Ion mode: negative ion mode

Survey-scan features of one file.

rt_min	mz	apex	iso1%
18.09	827.495	1.6e1	-
18.10	621.654	1.6e1	-
18.10	324.763	1.5e1	-
18.11	145.929	3.3e1	-
18.11	183.018	1.5e1	-
18.12	364.801	2.6e1	-
18.12	496.714	2.4e1	-
18.12	261.868	1.7e1	-
18.12	375.782	1.5e1	-
18.12	208.841	1.4e1	-
18.13	218.870	4.1e1	-
18.14	414.741	1.9e1	-
18.14	730.592	1.5e1	-
18.14	130.889	1.4e1	-
18.15	137.008	4.6e1	-
18.15	638.639	1.8e1	-
18.15	172.870	1.6e1	-
18.16	336.798	2.5e1	-
18.16	145.933	2.9e1	-
18.17	566.704	1.6e1	-
18.20	570.713	2.7e1	-
18.20	334.787	2.7e1	-
18.20	379.777	2.0e1	-
18.20	533.703	1.8e1	-
18.21	152.897	3.9e1	-
18.21	174.876	3.5e1	-
18.21	541.716	2.0e1	-
18.21	174.881	2.9e1	-
18.22	364.793	1.9e1	-
18.25	217.860	4.4e1	-
18.26	180.896	2.0e1	-
18.30	183.014	1.7e1	-
18.30	103.922	1.6e1	-
18.32	218.868	2.9e1	-
18.32	334.787	1.7e1	-
18.34	570.707	1.5e1	-
18.36	180.900	1.8e1	-
18.39	352.848	1.4e1	-
18.40	263.866	3.5e1	-
18.41	152.898	2.2e1	-
18.47	307.856	2.6e1	-
18.48	183.015	1.9e1	-
18.51	103.918	1.5e1	-
18.52	137.008	5.3e1	-
18.57	190.925	3.2e1	-
18.60	183.013	1.7e1	-
18.61	263.861	2.2e1	-
18.65	262.858	1.5e1	-
18.66	137.008	4.5e1	-
18.66	174.878	1.4e1	-
18.67	217.857	2.2e1	-
18.75	103.921	1.7e1	-
18.76	162.894	1.4e1	-
18.82	137.008	4.5e1	-
18.83	218.867	1.6e1	-
18.85	183.012	2.3e1	-
18.92	102.946	3.3e1	-
18.93	183.014	1.7e1	-
18.95	217.861	1.9e1	-
18.98	162.887	1.6e1	-
18.99	262.852	1.4e1	-
19.06	190.923	2.4e1	-
19.10	146.941	1.7e1	-
19.15	183.009	1.7e1	-
19.16	102.948	3.9e1	-
19.16	146.936	2.0e1	-
19.20	262.866	1.9e1	-
19.22	217.862	2.2e1	-
19.22	263.867	1.4e1	-
19.30	146.938	2.1e1	-
19.34	206.972	1.6e1	-
19.41	162.894	1.6e1	-
19.41	103.919	1.6e1	-
